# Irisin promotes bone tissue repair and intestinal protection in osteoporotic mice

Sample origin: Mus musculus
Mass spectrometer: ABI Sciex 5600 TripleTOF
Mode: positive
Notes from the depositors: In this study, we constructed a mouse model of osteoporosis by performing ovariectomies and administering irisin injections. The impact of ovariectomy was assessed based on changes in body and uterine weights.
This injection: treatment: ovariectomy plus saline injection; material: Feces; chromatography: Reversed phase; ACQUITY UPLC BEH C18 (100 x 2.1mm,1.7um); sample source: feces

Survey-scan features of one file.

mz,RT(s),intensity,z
115.0505,600,1.0e6,-
284.2950,604,4.1e6,1
350.3421,604,1.3e6,1
369.3518,609,1.1e6,1
102.0916,611,7.0e6,-
113.0712,612,3.5e6,-
85.0402,612,2.9e6,-
123.0792,612,2.2e6,-
425.3415,612,1.8e6,1
629.5978,612,8.9e5,-
85.0653,613,1.4e6,-
256.2636,615,5.5e6,1
83.0609,615,4.7e6,-
101.0348,615,2.8e6,-
101.0712,615,1.8e6,-
115.0504,615,9.3e5,-
113.0711,616,2.2e6,-
140.1265,618,9.1e5,-
537.5356,619,1.2e6,1
86.0970,621,8.3e6,-
111.0919,622,7.1e6,-
136.0216,622,5.1e6,-
83.0609,623,6.3e6,-
113.0712,623,4.4e6,-
101.0348,623,4.2e6,-
99.0558,623,2.3e6,-
101.0712,623,2.1e6,-
111.0920,627,7.3e6,-
88.0762,627,4.1e6,-
83.0609,628,7.2e6,-
113.0712,628,4.9e6,-
101.0348,628,3.1e6,-
99.0558,628,2.1e6,-
101.0711,628,2.0e6,-
110.0714,628,1.1e6,-
128.1394,629,1.1e6,-
171.1493,630,4.9e6,-
83.0610,631,8.4e6,-
85.0766,631,6.6e6,-
113.0712,631,5.2e6,-
123.0796,631,2.8e6,-
101.0712,631,2.6e6,-
140.0818,631,2.6e6,-
97.0766,631,1.4e6,-
112.0872,631,1.2e6,-
101.0348,632,4.1e6,-
100.1159,632,3.0e6,-
136.0216,633,4.3e6,-
125.1075,633,1.7e6,-
83.0610,635,8.0e6,-
113.0712,635,5.7e6,-
85.0402,635,4.0e6,-
123.0793,635,3.9e6,-
140.0818,635,3.7e6,-
99.0559,635,2.6e6,-
76.0400,635,2.3e6,-
81.0453,635,1.6e6,-
125.0842,635,1.1e6,-
317.2689,637,9.3e5,-
85.0402,638,3.8e6,-
112.0872,638,1.5e6,-
110.0715,638,1.4e6,-
126.1028,638,9.4e5,-
113.0712,639,5.9e6,-
101.0349,639,5.4e6,-
101.0712,639,3.2e6,-
76.0399,639,2.8e6,-
99.0558,639,2.5e6,-
100.0639,639,2.2e6,-
115.0504,639,1.6e6,-
446.3755,639,1.6e6,1
81.0453,639,1.4e6,-
112.0508,639,1.2e6,-
326.3419,639,9.6e5,1
165.0911,639,1.5e6,-
111.0205,642,6.3e6,-
87.0922,642,5.0e6,-
110.5219,642,1.0e6,-
605.4753,643,2.0e6,1
583.4935,643,1.8e6,1
128.1386,643,1.7e6,-
361.2223,643,1.1e6,-
559.5175,643,1.0e6,-
113.1076,644,3.1e6,1
139.0741,644,1.3e6,-
565.5666,644,9.1e5,-
83.0610,646,8.0e6,-
113.0712,646,6.5e6,-
85.0402,646,3.7e6,-
99.0559,646,2.9e6,-
299.2581,647,1.9e6,-
112.0508,647,1.3e6,-
221.1902,647,1.2e6,-
101.0349,648,5.4e6,-
101.0712,648,3.3e6,-
76.0400,648,2.8e6,-
115.0504,648,1.8e6,-
352.3577,648,1.5e6,1
100.1158,650,3.1e6,-
466.5348,650,1.2e6,-
